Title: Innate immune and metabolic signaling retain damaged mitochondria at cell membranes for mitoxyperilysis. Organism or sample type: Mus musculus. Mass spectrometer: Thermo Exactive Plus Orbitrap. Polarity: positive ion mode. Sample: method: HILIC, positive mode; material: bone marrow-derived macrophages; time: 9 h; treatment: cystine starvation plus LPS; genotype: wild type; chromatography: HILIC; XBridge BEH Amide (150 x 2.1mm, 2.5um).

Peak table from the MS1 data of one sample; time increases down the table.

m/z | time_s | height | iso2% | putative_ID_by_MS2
583.3224 | 788 | 3.5e6 | - |
159.0510 | 793 | 2.9e6 | - |
274.0911 | 798 | 5.1e6 | - | C11H16NO7+
377.2663 | 800 | 8.3e6 | 29 |
171.1487 | 802 | 5.0e8 | - | C9H19N2O+
154.1223 | 802 | 1.5e7 | - | C9H16NO+
265.1780 | 802 | 4.0e6 | 30 |
172.1460 | 802 | 3.5e6 | - |
100.1118 | 802 | 3.4e6 | - |
143.1177 | 807 | 3.1e6 | - |
74.0963 | 809 | 4.7e6 | - |
300.2766 | 812 | 2.7e7 | - |
599.5466 | 812 | 3.2e6 | - |
279.1693 | 817 | 6.7e6 | - |
246.1691 | 819 | 2.4e7 | 1 |
243.1821 | 819 | 6.7e6 | - |
158.1536 | 821 | 2.8e7 | - |
173.1645 | 821 | 1.4e7 | - |
138.0426 | 824 | 8.9e6 | - |
112.0503 | 824 | 6.9e6 | - |
118.1224 | 826 | 2.8e7 | - |
129.1020 | 826 | 7.0e6 | - | C6H13N2O+
397.1814 | 826 | 3.8e6 | - |
86.0962 | 826 | 2.7e6 | - |
246.2054 | 828 | 3.4e6 | - |
199.1801 | 831 | 2.1e7 | - |
559.3429 | 831 | 4.8e6 | - | C25H47N6O8+
183.1489 | 833 | 7.9e6 | - |
138.1274 | 833 | 5.1e6 | - |
215.1748 | 833 | 5.1e6 | - | C11H23N2O2+
185.1645 | 835 | 9.6e7 | - | C10H21N2O+
172.9560 | 835 | 9.0e6 | 30 |
170.1284 | 835 | 7.4e6 | - | C8H16N3O+
131.9296 | 835 | 6.2e6 | - |
202.1797 | 838 | 1.4e8 | 1 | 4-Hydroxy-1-(2-hydroxyethyl)-2,2,6,6-tetramethylpiperidine, C11H23NO2 [M+H]+
245.1851 | 838 | 2.0e7 | 1 |
137.0455 | 842 | 9.1e8 | - |
269.0870 | 842 | 9.1e7 | 1 |
327.1398 | 842 | 5.0e7 | 1 |
138.0426 | 842 | 1.3e7 | - |
537.1676 | 842 | 7.3e6 | - |
336.1362 | 842 | 3.1e6 | - |
265.1537 | 842 | 2.8e6 | - |
678.8999 | 845 | 4.6e6 | - |
157.1332 | 847 | 3.0e6 | - |
104.1067 | 849 | 5.0e8 | - |
105.1101 | 849 | 2.7e7 | - |
713.0636 | 857 | 3.7e6 | - |
143.1177 | 859 | 9.2e6 | - | C7H15N2O+
152.0564 | 859 | 3.5e6 | - | C5H6N5O+
329.1484 | 861 | 2.1e7 | 2 |
90.0912 | 861 | 8.4e6 | - |
338.0489 | 864 | 7.8e6 | - |
302.1951 | 864 | 7.6e6 | - |
340.0459 | 864 | 6.2e6 | - |
336.0518 | 864 | 4.0e6 | - |
342.0429 | 864 | 2.7e6 | - |
265.1538 | 866 | 9.4e6 | - | C14H21N2O3+
304.1644 | 866 | 9.0e6 | - | Val-trp, C16H21N3O3 [M+H]+
295.1641 | 866 | 7.4e6 | - | C15H23N2O4+
120.1016 | 866 | 2.7e6 | - |
116.0816 | 869 | 3.8e6 | - | C4H10N3O+
177.0431 | 869 | 3.6e6 | - |
179.0402 | 869 | 3.5e6 | - |
137.0707 | 871 | 6.4e6 | - | C7H9N2O+
231.1695 | 873 | 4.0e7 | - | C11H23N2O3+
699.2419 | 873 | 6.0e6 | 8 |
76.0755 | 873 | 3.0e6 | - |
334.1119 | 873 | 3.0e6 | - |
132.0805 | 873 | 2.6e6 | - |
188.0701 | 876 | 2.0e8 | 1 |
205.0966 | 876 | 1.1e8 | 1 | C11H13N2O2+
146.0597 | 876 | 8.9e6 | - |
263.1413 | 876 | 8.8e6 | - |
174.0580 | 876 | 8.0e6 | 4 | C7H12NO2S+
159.0914 | 876 | 6.4e6 | - |
144.0805 | 876 | 4.7e6 | - |
257.9816 | 878 | 8.3e6 | 36 |
131.1176 | 878 | 7.0e6 | - |
711.0665 | 878 | 3.1e6 | - |
715.0607 | 878 | 2.8e6 | - |
192.0684 | 878 | 2.7e6 | - |
166.0859 | 880 | 6.9e8 | - | C9H11NO2 [M+H]+
120.0805 | 880 | 6.7e8 | - | C8H10N+
131.0489 | 880 | 1.4e7 | - |
149.0594 | 880 | 1.3e7 | - |
103.0540 | 880 | 1.2e7 | - |
118.0649 | 880 | 9.8e6 | 4 |
255.9812 | 880 | 6.7e6 | 27 |
107.0489 | 880 | 2.9e6 | - |
218.1381 | 885 | 8.0e7 | 1 |
366.1381 | 887 | 2.6e7 | 2 | C14H24NO10+
759.9256 | 887 | 4.3e6 | - |
209.0916 | 887 | 2.7e6 | - |
132.1016 | 889 | 4.1e8 | - |
86.0962 | 889 | 1.9e8 | - | C5H12N+
265.1108 | 889 | 3.9e7 | 5 | C12H17N4OS+
122.0710 | 889 | 2.2e7 | - | C6H8N3+
87.0996 | 889 | 1.1e7 | - |
144.0475 | 889 | 8.5e6 | - |
263.0235 | 889 | 6.1e6 | 70 |
274.0912 | 889 | 5.8e6 | - | C11H16NO7+
221.9972 | 889 | 5.3e6 | 83 |
259.1466 | 889 | 2.7e6 | - |
112.0503 | 892 | 4.4e7 | - |
244.0920 | 892 | 1.5e7 | - |
204.0862 | 892 | 7.8e6 | - | C8H14NO5+
138.0547 | 892 | 5.3e6 | - | C7H8NO2+
186.0757 | 892 | 4.2e6 | - |
301.1432 | 892 | 3.2e6 | - |
699.2422 | 894 | 4.3e6 | - | C27H43N2O19+
112.8955 | 901 | 7.7e7 | - |
114.8928 | 901 | 3.7e7 | - |
262.7572 | 901 | 6.7e6 | - |
336.6894 | 901 | 6.2e6 | - |
260.7600 | 901 | 5.2e6 | - |
186.8280 | 901 | 4.3e6 | - |
338.6867 | 901 | 4.1e6 | - |
201.0884 | 901 | 4.0e6 | 7 |
116.8907 | 901 | 4.0e6 | - |
334.6922 | 901 | 3.6e6 | - |
188.8251 | 901 | 3.1e6 | - |
264.7545 | 901 | 3.0e6 | - |
358.9783 | 906 | 4.0e6 | - |
360.9754 | 906 | 3.1e6 | - |
218.1381 | 908 | 5.0e7 | 1 |
132.1016 | 911 | 3.3e8 | - |
86.0962 | 911 | 2.0e8 | - | C5H12N+
87.0996 | 911 | 1.1e7 | - |
204.0862 | 911 | 1.0e7 | - | C8H14NO5+
138.0547 | 911 | 7.8e6 | - | C7H8NO2+
338.0489 | 911 | 6.1e6 | - |
229.1540 | 911 | 6.0e6 | - |
186.0757 | 911 | 5.7e6 | - |
69.0698 | 911 | 4.5e6 | - |
340.0459 | 911 | 4.5e6 | - |
221.9972 | 911 | 3.6e6 | - |
366.1380 | 911 | 3.4e6 | - |
263.0235 | 911 | 3.3e6 | - |
336.0519 | 911 | 3.1e6 | - |
174.0580 | 911 | 3.0e6 | - |
223.9976 | 911 | 3.0e6 | - |
713.0637 | 911 | 2.7e6 | - |
177.0432 | 911 | 2.7e6 | - |
152.0564 | 913 | 6.0e7 | - | C5H6N5O+
284.0979 | 913 | 3.3e7 | - |
249.1259 | 913 | 5.7e6 | - | C10H20N2O3S [M+H]+
274.0912 | 913 | 3.4e6 | - |
314.7781 | 920 | 3.0e7 | - |
430.6952 | 920 | 2.2e7 | - |
432.6922 | 920 | 2.1e7 | - |
316.7751 | 920 | 1.9e7 | - |
312.7811 | 920 | 1.8e7 | - |
488.6540 | 920 | 1.3e7 | - |
428.6982 | 920 | 1.0e7 | - |
494.6451 | 920 | 3.4e6 | - |
664.5258 | 922 | 6.5e6 | - |
666.5229 | 922 | 5.9e6 | - |
662.5287 | 927 | 3.8e6 | - |
724.4807 | 927 | 3.7e6 | - |
722.4836 | 927 | 3.4e6 | - |
782.4384 | 931 | 5.2e6 | 83 |
780.4413 | 931 | 4.5e6 | - |
196.8647 | 934 | 2.9e7 | - |
256.8199 | 934 | 2.9e7 | - |
198.8617 | 934 | 2.9e7 | - |
254.8228 | 934 | 2.3e7 | - |
490.6511 | 934 | 1.5e7 | - |
372.7366 | 934 | 1.3e7 | - |
434.6893 | 934 | 1.1e7 | - |
374.7336 | 934 | 1.1e7 | - |
200.8588 | 934 | 9.6e6 | - |
606.5679 | 934 | 9.5e6 | - |
492.6481 | 934 | 9.1e6 | - |
608.5649 | 934 | 8.1e6 | - |
370.7395 | 934 | 6.8e6 | - |
604.5708 | 934 | 6.4e6 | - |
318.7722 | 934 | 6.4e6 | - |
376.7307 | 934 | 4.9e6 | - |
610.5608 | 934 | 4.5e6 | - |
668.5199 | 934 | 3.9e6 | - |
436.6863 | 934 | 3.6e6 | - |
726.4778 | 934 | 2.8e6 | - |
260.8139 | 934 | 2.8e6 | - |
80.9477 | 936 | 2.0e8 | - |
82.9447 | 936 | 7.2e7 | - |
258.8169 | 936 | 1.4e7 | - |
138.9062 | 936 | 9.7e6 | - |
514.6958 | 936 | 7.9e6 | - |
140.9032 | 936 | 7.0e6 | - |
690.5665 | 936 | 2.8e6 | - |
220.9090 | 938 | 7.2e7 | 66 |
140.0680 | 938 | 4.6e7 | - |
396.7811 | 938 | 1.9e7 | - |
278.8672 | 938 | 1.9e7 | - |
338.8226 | 938 | 1.8e7 | - |
280.8643 | 938 | 1.7e7 | - |
336.8256 | 938 | 1.4e7 | - |
302.9115 | 938 | 1.1e7 | - |
362.8670 | 938 | 9.6e6 | - |
162.9506 | 938 | 7.8e6 | - |
224.9031 | 938 | 7.5e6 | - |
304.9085 | 938 | 6.7e6 | - |
282.8612 | 938 | 5.5e6 | - |
230.9377 | 938 | 4.0e6 | - |
244.9532 | 940 | 1.7e8 | 34 |
326.9558 | 940 | 2.2e7 | 32 |
466.9175 | 940 | 1.8e7 | - |
384.9143 | 940 | 1.7e7 | - |
548.9210 | 940 | 1.3e7 | - |
468.9145 | 940 | 1.2e7 | - |
386.9114 | 940 | 1.1e7 | - |
630.9223 | 940 | 1.0e7 | - |
550.9180 | 940 | 8.3e6 | - |
442.8730 | 940 | 6.6e6 | - |
632.9193 | 940 | 6.5e6 | - |
526.8734 | 940 | 5.1e6 | - |
408.9588 | 943 | 4.1e7 | 33 |
490.9620 | 943 | 3.0e7 | 32 |
572.9645 | 943 | 2.2e7 | - |
654.9669 | 943 | 1.9e7 | 27 |
736.9694 | 943 | 1.7e7 | 25 |
254.9820 | 943 | 9.9e6 | - |
574.9613 | 943 | 6.1e6 | - |
818.9720 | 945 | 1.4e7 | 26 |
418.9875 | 945 | 4.3e6 | - |
500.9908 | 945 | 4.2e6 | - |
789.9922 | 945 | 4.0e6 | - |
830.9940 | 945 | 3.8e6 | - |
748.9900 | 945 | 3.4e6 | - |
203.0522 | 947 | 3.7e6 | - |
871.9947 | 947 | 2.9e6 | - |
185.1145 | 952 | 1.5e8 | - |
761.0126 | 952 | 4.2e7 | - |
843.0150 | 952 | 3.4e7 | 5 |
802.0145 | 952 | 6.1e6 | - |
720.0122 | 952 | 4.1e6 | - |
884.0170 | 952 | 4.0e6 | - |
326.0550 | 954 | 3.7e7 | 1 |
572.0637 | 954 | 1.4e7 | 3 |
490.0612 | 954 | 1.2e7 | 2 |
408.0579 | 954 | 8.3e6 | - |
654.0662 | 954 | 7.1e6 | 5 |
736.0686 | 954 | 5.0e6 | - |
818.0712 | 954 | 3.6e6 | - |
162.0498 | 956 | 4.7e7 | - |
226.0444 | 956 | 9.5e6 | - |
244.0524 | 956 | 5.5e6 | - |
390.0498 | 956 | 4.1e6 | - |
391.0483 | 958 | 5.1e6 | - |
637.0566 | 958 | 4.3e6 | - |
555.0540 | 958 | 3.2e6 | - |
473.0515 | 958 | 3.2e6 | - |
309.0457 | 958 | 3.0e6 | - |
169.9855 | 961 | 2.0e8 | 4 |
333.9907 | 961 | 9.0e7 | 4 |
148.0036 | 961 | 6.8e7 | 5 |
579.9995 | 961 | 5.2e7 | 4 |
251.9881 | 961 | 4.6e7 | 4 |
497.9971 | 961 | 4.2e7 | 4 |
415.9937 | 961 | 3.9e7 | 4 |
644.9923 | 961 | 2.4e7 | 7 |
662.0020 | 961 | 2.2e7 | 3 |
398.9842 | 961 | 1.9e7 | - |
316.9813 | 961 | 1.8e7 | - |
744.0045 | 961 | 1.7e7 | - |
562.9898 | 961 | 1.6e7 | - |
480.9874 | 961 | 1.6e7 | 8 |
826.0071 | 961 | 1.1e7 | 5 |
726.9949 | 961 | 9.7e6 | - |
808.9976 | 961 | 7.0e6 | - |
709.9851 | 961 | 6.9e6 | - |
545.9813 | 961 | 5.6e6 | - |
627.9827 | 961 | 4.8e6 | - |
890.9999 | 961 | 4.4e6 | - |
463.9778 | 961 | 4.0e6 | - |
294.9994 | 961 | 3.4e6 | - |
241.1152 | 961 | 3.1e6 | - |
791.9878 | 961 | 3.1e6 | - |
183.0989 | 961 | 2.6e6 | - |
205.0678 | 965 | 3.7e7 | 1 |
226.1043 | 965 | 2.9e7 | - |
308.1069 | 965 | 9.9e6 | - |
204.1226 | 965 | 8.1e6 | - |
167.0312 | 965 | 5.5e6 | - |
834.5120 | 965 | 3.4e6 | - |
160.0342 | 969 | 5.7e6 | - |
324.0394 | 969 | 4.6e6 | - |
582.9933 | 972 | 2.8e6 | - |
638.0098 | 972 | 2.7e6 | - |
351.0002 | 974 | 1.1e8 | - |
243.0944 | 976 | 9.1e6 | - |
884.5189 | 976 | 4.1e6 | - |
268.9974 | 979 | 4.8e8 | 1 |
679.0103 | 979 | 7.5e7 | 4 |
761.0127 | 979 | 5.8e7 | 4 |
802.0147 | 979 | 1.1e7 | - |
720.0123 | 979 | 7.0e6 | - |
515.0066 | 981 | 1.8e8 | - |
433.0032 | 981 | 1.8e8 | 2 |
186.9950 | 981 | 1.5e8 | - |
597.0091 | 981 | 1.0e8 | 4 |
843.0151 | 981 | 5.0e7 | - |
884.0172 | 981 | 8.6e6 | - |
843.5169 | 981 | 4.3e6 | - |
105.9954 | 981 | 4.1e6 | - |
761.5144 | 981 | 3.2e6 | - |
720.5139 | 981 | 2.7e6 | - |
611.0795 | 988 | 5.7e7 | 3 |
693.0819 | 988 | 4.9e7 | 2 |
775.0844 | 988 | 2.4e7 | 3 |
857.0869 | 988 | 1.2e7 | - |
530.0817 | 988 | 8.2e6 | - |
734.0838 | 988 | 3.8e6 | - |
816.0864 | 988 | 3.4e6 | - |
652.0813 | 988 | 2.8e6 | - |
447.0747 | 990 | 9.6e7 | 4 |
748.1540 | 990 | 6.8e6 | - |
837.1921 | 990 | 5.8e6 | - |
659.1171 | 990 | 4.2e6 | - |
830.1578 | 990 | 3.7e6 | - |
878.1941 | 990 | 3.6e6 | - |
261.0870 | 992 | 2.3e9 | 4 | C8H18N2O4S [M+Na]+
283.0688 | 992 | 4.9e8 | 4 |
499.1856 | 992 | 1.6e8 | - |
365.0716 | 992 | 1.2e8 | 4 |
543.1497 | 992 | 1.1e8 | 5 |
239.1053 | 992 | 9.2e7 | 4 | 4-(2-Hydroxyethyl)-1-piperazineethanesulfonic acid, C8H18N2O4S [M+H]+
521.1676 | 992 | 7.3e7 | 7 |
625.1510 | 992 | 6.4e7 | 6 |
803.2276 | 992 | 5.6e7 | - |
707.1535 | 992 | 4.9e7 | 6 |
789.1560 | 992 | 3.1e7 | 6 |
885.2302 | 992 | 2.6e7 | 14 |
262.0848 | 992 | 1.3e7 | - |
262.0871 | 992 | 1.0e7 | - |
666.1530 | 992 | 1.0e7 | - |
302.1133 | 992 | 9.8e6 | - |
714.1892 | 992 | 9.4e6 | - |
755.1897 | 992 | 7.7e6 | - |
796.1917 | 992 | 7.6e6 | - |
673.1886 | 992 | 7.2e6 | - |
543.6512 | 992 | 6.4e6 | - |
584.1504 | 992 | 6.1e6 | - |
625.6526 | 992 | 4.9e6 | - |
423.2122 | 992 | 4.7e6 | - |
618.1152 | 992 | 4.3e6 | - |
707.6550 | 992 | 3.4e6 | - |
789.6574 | 992 | 2.8e6 | - |
577.1147 | 992 | 2.7e6 | - |
529.0782 | 994 | 6.1e7 | - |
871.1585 | 994 | 2.2e7 | 6 |
700.1176 | 994 | 5.8e6 | - |
741.1196 | 994 | 5.6e6 | - |
823.1223 | 994 | 4.9e6 | - |
782.1199 | 994 | 4.7e6 | - |
864.1227 | 994 | 4.0e6 | - |
809.0506 | 997 | 3.2e6 | - |
244.9532 | 1005 | 5.3e6 | - |
844.0187 | 1012 | 1.1e7 | - |
517.0112 | 1012 | 5.3e6 | - |
720.0123 | 1017 | 7.2e6 | - |
515.0066 | 1019 | 1.8e8 | - |
679.0104 | 1019 | 8.2e7 | 4 |
761.0128 | 1019 | 6.0e7 | 5 |
843.0152 | 1019 | 5.1e7 | - |
598.0125 | 1019 | 1.6e7 | - |
802.0148 | 1019 | 1.1e7 | - |
884.0173 | 1019 | 9.5e6 | - |
802.5165 | 1019 | 4.9e6 | - |
843.5170 | 1019 | 4.6e6 | - |
884.5190 | 1019 | 4.2e6 | - |
761.5145 | 1019 | 3.7e6 | - |
638.0098 | 1019 | 2.9e6 | - |
720.5139 | 1019 | 2.8e6 | - |
317.9959 | 1028 | 1.1e7 | 3 |
153.9906 | 1028 | 8.0e6 | - |
564.0046 | 1028 | 6.8e6 | - |
482.0021 | 1028 | 5.8e6 | - |
235.9933 | 1028 | 3.9e6 | - |
399.9989 | 1028 | 3.8e6 | - |
646.0071 | 1028 | 3.6e6 | - |
184.0942 | 1035 | 5.8e6 | - |
298.0239 | 1037 | 9.2e6 | - |
544.0334 | 1037 | 3.8e6 | - |
462.0300 | 1039 | 3.1e6 | - |
134.0186 | 1042 | 8.7e6 | - |
796.5372 | 1042 | 3.6e6 | - |
878.5398 | 1042 | 3.2e6 | - |
176.0403 | 1044 | 1.3e8 | - |
154.0584 | 1044 | 1.2e8 | 1 |
136.0480 | 1044 | 1.1e8 | - |
340.0455 | 1044 | 6.5e7 | 1 |
586.0544 | 1044 | 3.9e7 | 3 |
504.0520 | 1044 | 3.5e7 | 2 |
258.0429 | 1044 | 3.1e7 | - |
422.0486 | 1044 | 2.8e7 | - |
132.0766 | 1044 | 2.5e7 | - |
668.0570 | 1044 | 1.9e7 | 3 |
750.0581 | 1044 | 1.5e7 | 5 |
